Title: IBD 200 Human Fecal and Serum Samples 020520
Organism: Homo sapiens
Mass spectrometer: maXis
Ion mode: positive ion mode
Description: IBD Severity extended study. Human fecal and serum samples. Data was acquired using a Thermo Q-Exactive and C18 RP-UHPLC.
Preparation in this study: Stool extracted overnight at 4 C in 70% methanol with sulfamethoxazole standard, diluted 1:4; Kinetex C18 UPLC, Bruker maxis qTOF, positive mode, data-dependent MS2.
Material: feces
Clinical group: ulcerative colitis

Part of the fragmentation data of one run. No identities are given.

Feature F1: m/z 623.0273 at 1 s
289.9441 35
331.9550 54
351.9612 52
393.9707 164
413.9775 78
415.9734 89
455.9872 131
457.9831 46
475.9936 163
477.9897 281
540.0065 786
541.0092 97
558.0164 233
623.0316 999

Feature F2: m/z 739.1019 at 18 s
100.0753 52
101.0600 193
118.0870 999
119.0914 37
622.0308 432
623.0308 81

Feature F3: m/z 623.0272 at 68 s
289.9438 43
331.9540 64
351.9612 54
393.9716 147
413.9783 84
415.9735 95
455.9891 131
475.9942 145
477.9890 283
478.9908 43
540.0060 804
541.0092 110
558.0173 276
623.0322 999

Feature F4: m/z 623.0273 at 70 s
331.9539 74
351.9568 57
353.9567 45
393.9721 171
413.9767 125
415.9731 98
455.9866 181
457.9840 46
475.9926 152
477.9901 321
540.0064 929
541.0081 107
558.0176 281
623.0317 999

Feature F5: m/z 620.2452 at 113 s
289.9456 49
331.9543 87
393.9702 169
395.9658 44
413.9781 87
415.9734 98
455.9867 167
457.9813 52
475.9936 182
477.9909 325
478.9885 51
540.0067 999
541.0101 116
558.0175 327

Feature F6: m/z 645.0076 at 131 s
245.0766 136
643.2410 999
645.0088 320

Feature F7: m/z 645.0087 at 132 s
643.2391 999
645.0174 258

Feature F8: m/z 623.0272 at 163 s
331.9543 45
351.9600 53
393.9700 108
413.9778 69
415.9744 80
455.9877 139
457.9844 35
475.9931 144
477.9893 262
540.0049 807
541.0081 65
558.0153 243
623.0320 999

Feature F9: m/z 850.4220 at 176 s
169.1009 73
204.0833 55
227.0817 48
266.1462 53
337.2261 77
365.2184 84
434.2794 49
475.7585 52
486.2225 999
487.2245 322
622.0198 88
644.0136 83
779.3762 52
850.4261 677

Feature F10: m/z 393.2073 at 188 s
51.0247 25
70.0670 35
72.0835 24
84.0808 42
120.0843 32
131.0016 32
151.0886 24
216.0888 186
217.0947 39
240.0874 144
270.9814 29
287.0492 25
300.1107 54
393.2097 999

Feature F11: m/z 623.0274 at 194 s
331.9554 59
351.9603 53
393.9713 121
413.9760 68
415.9725 116
455.9889 122
457.9826 49
475.9940 132
477.9896 307
478.9893 38
540.0060 746
541.0096 76
558.0172 220
623.0317 999

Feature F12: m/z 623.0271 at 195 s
289.9440 48
331.9529 47
351.9613 40
393.9716 126
413.9778 89
415.9742 96
455.9880 143
457.9844 42
475.9940 157
477.9903 296
540.0063 747
541.0102 98
558.0157 284
623.0322 999

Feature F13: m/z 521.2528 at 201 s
70.0666 41
111.0445 36
180.0651 27
239.0643 29
250.0610 24
303.1234 25
521.2562 999

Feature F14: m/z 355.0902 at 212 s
120.0809 37
132.0794 33
139.0382 34
214.0806 42
241.0368 34
251.1244 33
275.0808 66
291.0775 38
293.0840 38
319.0707 999
320.0754 171
337.0790 252
338.0862 44

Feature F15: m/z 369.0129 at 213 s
148.0259 72
176.0868 43
177.0535 74
223.0268 50
259.0641 45
297.7002 48
309.1190 43
321.1233 42
327.0937 52
335.1058 564
336.1107 99
352.0843 67
353.1120 999
354.1136 77

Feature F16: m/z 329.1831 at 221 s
212.0700 66
222.0579 30
226.0458 41
240.0658 130
254.0457 115
268.0615 356
278.0492 60
286.0706 197
288.1513 40
296.0550 822
304.0802 43
310.1070 42
314.0646 999
315.0672 56

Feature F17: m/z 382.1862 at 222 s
115.9589 51
308.1545 85
332.0920 33
379.1765 37
380.1805 36
382.1871 999

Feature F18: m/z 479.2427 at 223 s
116.0697 63
120.0782 54
164.0339 63
166.0509 459
188.1467 76
215.1396 227
263.0741 45
263.1413 229
264.1403 70
311.0586 63
465.1180 44
476.2450 172
479.2442 999

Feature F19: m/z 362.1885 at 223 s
120.0810 87
122.0670 70
133.0891 72
226.1224 80
270.9192 104
332.0658 101
359.6935 124
362.1911 999

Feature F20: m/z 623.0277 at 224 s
331.9553 64
351.9615 45
393.9698 152
395.9664 40
413.9777 103
415.9748 102
455.9865 127
457.9807 48
475.9973 124
477.9899 288
540.0058 780
541.0070 106
558.0172 240
623.0314 999

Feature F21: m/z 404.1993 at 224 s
211.0729 24
237.0007 36
285.1378 26
348.0853 26
364.1074 24
379.1858 33
401.6953 78
404.2018 999

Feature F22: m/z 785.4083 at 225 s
133.0861 13
610.9059 13
622.0238 27
785.4126 999

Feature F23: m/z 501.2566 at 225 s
180.0673 46
215.1390 39
261.1226 30
371.1293 30
391.0968 33
414.1856 30
418.1468 34
436.1368 50
498.2499 210
498.3106 32
498.7539 116
499.1309 128
499.2512 105
501.2594 999

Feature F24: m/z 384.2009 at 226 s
89.0604 45
133.0862 68
180.1010 34
212.1468 34
317.2445 34
347.0615 53
365.0843 40
381.6970 115
382.1862 43
384.2034 999

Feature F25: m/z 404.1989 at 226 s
111.0448 52
241.1325 54
314.9862 43
338.0770 41
357.1128 49
386.1545 43
401.6965 80
404.2028 999

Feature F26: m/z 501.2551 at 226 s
84.0769 33
133.0834 42
135.1322 38
155.0703 40
356.2897 37
498.2489 232
498.7518 96
499.1400 36
499.2581 126
501.2597 999

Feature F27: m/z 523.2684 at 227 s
89.0589 28
133.0850 53
166.0524 26
217.1039 33
243.1190 32
391.6801 27
403.0549 26
506.1150 29
507.1089 28
512.2753 30
520.2618 148
520.7665 81
521.2543 30
523.2716 999

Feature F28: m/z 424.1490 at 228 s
69.0291 86
160.0670 104
211.0879 75
218.0891 73
271.0259 80
360.1328 129
375.2023 73
388.0515 71
388.1283 999
389.1301 287
390.1355 98
406.1377 776
407.1452 268
424.1491 123

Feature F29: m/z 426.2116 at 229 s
89.0614 31
120.0793 36
133.0858 35
135.0827 31
301.1446 40
341.2165 31
388.1236 57
389.0818 50
406.1392 105
407.0928 59
409.0650 36
423.7047 68
424.1516 96
426.2148 999

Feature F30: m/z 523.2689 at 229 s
133.0856 153
137.0596 57
175.0980 52
177.0555 179
250.1445 57
265.1583 58
267.1672 213
268.1736 53
345.1122 71
388.8941 48
520.2599 210
520.7694 84
521.2595 55
523.2731 999

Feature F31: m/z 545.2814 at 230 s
87.0434 22
89.0598 44
133.0863 21
263.1065 19
289.1501 26
407.0871 18
465.1986 126
466.1991 23
527.7727 18
542.2757 182
542.7768 68
543.2784 60
543.7778 38
545.2855 999

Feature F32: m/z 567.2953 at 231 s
339.1651 123
342.2213 51
413.6704 45
421.3183 58
487.1813 129
529.1069 49
546.1250 47
564.1436 59
564.2032 51
564.2949 135
567.3008 999

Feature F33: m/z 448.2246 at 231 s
341.0858 16
367.1256 18
385.0947 29
430.2139 20
434.1011 20
445.2157 51
445.7228 42
446.2127 21
448.2282 999

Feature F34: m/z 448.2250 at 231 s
99.0434 26
120.0821 29
125.0828 28
148.0758 26
180.1045 22
208.0624 23
367.0923 40
445.2231 45
445.7196 36
448.2271 999

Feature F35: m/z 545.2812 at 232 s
89.0596 69
133.0831 59
134.0890 38
151.1015 26
261.1300 29
287.1431 29
386.3470 27
453.1174 30
465.1962 51
534.7540 31
542.2820 94
542.7766 68
543.2841 30
545.2836 999

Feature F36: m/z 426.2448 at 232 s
86.0953 653
89.0573 701
124.0777 685
166.0914 508
180.1018 500
276.9014 540
303.1725 999
406.0678 459
407.0870 483
411.1219 524
414.3283 467

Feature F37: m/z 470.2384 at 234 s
70.0700 18
89.0594 25
133.0863 35
288.0877 17
305.1713 26
346.1599 21
423.1399 18
432.1105 20
450.1267 39
467.2297 80
467.7340 48
468.1381 30
470.2410 999

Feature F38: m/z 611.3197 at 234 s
89.0591 33
217.1007 32
229.1537 46
385.2135 39
393.2084 42
437.2335 42
491.9649 36
523.6019 33
588.6240 33
592.1422 44
608.3198 190
608.8161 81
609.3187 39
611.3237 999

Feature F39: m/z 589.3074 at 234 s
89.0601 48
133.0855 32
177.1165 15
243.1205 17
283.1708 11
393.2341 12
558.0222 11
578.3221 22
586.0461 11
586.3037 170
586.8093 74
587.3082 31
587.7961 14
589.3120 999

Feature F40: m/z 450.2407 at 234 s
89.0602 75
100.0530 35
120.0814 32
133.0861 61
144.0790 40
177.1140 44
404.1029 27
430.3342 50
433.0646 28
447.2405 95
447.7373 70
448.1802 34
448.2326 62
450.2436 999

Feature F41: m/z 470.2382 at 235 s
80.0554 34
80.9504 29
348.1143 33
425.2401 30
467.2311 76
467.2945 29
467.7313 50
468.7339 39
470.2427 999

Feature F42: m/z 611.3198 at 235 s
133.0850 75
229.1607 66
286.1467 59
303.0854 92
385.2101 71
415.2581 70
502.0779 63
514.2946 74
592.1401 199
592.3821 87
608.3107 191
608.8165 62
609.3134 89
611.3202 999

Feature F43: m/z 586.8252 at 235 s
89.0617 713
133.0856 999
177.1148 713
220.0995 276
230.1140 382
261.1319 272
287.1488 474
329.1772 276
331.1718 276
566.1244 290
584.1509 304

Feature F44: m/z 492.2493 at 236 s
133.0863 34
229.1192 18
321.1255 16
350.8775 18
489.2432 39
489.7485 25
490.2312 20
492.2543 999

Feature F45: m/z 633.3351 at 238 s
89.0605 28
133.0861 59
134.0875 11
177.1102 15
375.2018 12
393.2054 17
411.0957 15
481.2681 13
622.3410 12
630.3300 142
630.8299 78
631.3198 33
631.8325 15
633.3380 999

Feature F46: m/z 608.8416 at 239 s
89.0601 763
111.0441 138
133.0860 999
177.1103 452
181.0481 240
232.0984 132
239.1481 144
243.1214 272
283.1728 120
287.1478 136
373.1918 134
469.1635 132
521.1673 150
546.2062 144

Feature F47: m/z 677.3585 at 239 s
89.0602 62
133.0849 80
177.1127 38
349.1929 36
529.1423 37
570.2063 33
611.8292 32
658.2343 40
674.3526 246
674.8571 87
675.3557 94
677.3640 999

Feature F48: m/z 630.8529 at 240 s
89.0616 494
131.0704 186
133.0860 999
137.0572 275
175.0943 127
177.1127 703
243.1200 307
327.2026 162
349.1891 280
350.1844 120
480.1623 130
622.0268 157
622.3522 148
629.2251 127

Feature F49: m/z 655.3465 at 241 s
89.0594 41
133.0863 49
177.1120 17
305.1550 17
437.2324 14
569.3141 13
592.3842 14
644.3503 14
652.3436 153
652.4092 38
652.8393 78
653.3390 52
653.4047 16
655.3512 999

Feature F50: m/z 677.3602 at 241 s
89.0630 32
133.0876 153
221.1365 30
239.1505 57
327.2038 32
415.2578 52
523.1594 29
529.1433 40
634.7929 32
674.3526 117
674.8546 74
675.1472 29
675.3508 61
677.3630 999

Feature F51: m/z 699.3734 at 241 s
89.0618 44
133.0858 138
177.1130 91
437.2294 31
525.2995 33
543.1597 57
548.8138 40
644.0092 100
655.8522 48
688.3895 40
696.3638 216
696.8641 81
697.3802 89
699.3765 999

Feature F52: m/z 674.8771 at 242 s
89.0592 781
133.0875 999
177.1122 569
199.0944 354
221.1377 314
261.1304 518
327.2053 272
349.1857 303
393.2144 467
481.2547 331
525.2828 343
622.0291 241
666.3674 501
666.8843 260

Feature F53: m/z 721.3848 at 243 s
89.0596 47
133.0863 103
177.1130 59
217.1098 31
221.1381 60
305.1575 47
327.1985 33
532.1252 23
650.0150 25
686.3582 26
718.3944 121
718.8912 60
719.3843 56
721.3894 999

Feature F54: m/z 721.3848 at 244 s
89.0608 75
131.0688 65
133.0862 255
177.1127 96
221.1419 70
327.2007 53
581.7130 61
710.3809 59
710.4120 86
718.3849 106
718.8746 104
719.3821 93
719.8740 63
721.3873 999

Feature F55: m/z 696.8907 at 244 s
89.0610 372
133.0854 999
134.0901 189
177.1134 597
243.1217 245
274.1404 196
349.1850 228
428.2350 189
481.2570 185
525.2889 269
613.3439 208
622.0292 228
688.3799 421
688.8793 200

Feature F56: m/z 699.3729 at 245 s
89.0601 70
133.0862 155
175.0940 20
177.1142 52
199.0999 17
261.1331 19
327.1977 17
331.1734 19
437.2443 21
644.0085 32
696.3657 124
696.8702 124
697.3654 33
699.3776 999

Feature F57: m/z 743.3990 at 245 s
89.0612 63
133.0859 116
177.1132 96
283.1806 80
466.6645 41
481.2578 40
643.9844 42
644.0278 70
732.9112 76
740.3971 121
740.8949 140
741.4036 42
741.4401 42
743.4021 999

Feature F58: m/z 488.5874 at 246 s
133.0841 91
229.1533 118
233.1604 99
234.1732 96
251.0900 239
261.1321 101
261.1571 212
374.2412 94
393.2073 134
423.1711 81
444.1497 80
486.5848 270
486.9231 289
488.5901 999

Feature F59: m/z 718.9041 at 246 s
89.0610 805
133.0845 999
134.0876 178
173.0801 244
177.1118 839
221.1372 203
239.1491 173
349.1833 252
393.2081 244
437.2373 349
531.2823 169
613.3375 182
710.8989 347
715.1867 178

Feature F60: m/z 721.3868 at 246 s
87.0444 21
89.0591 106
133.0857 164
177.1133 61
195.1272 26
265.1658 24
331.1703 27
349.1841 32
375.2011 22
569.3188 21
718.3849 122
718.8834 151
719.3817 45
721.3901 999
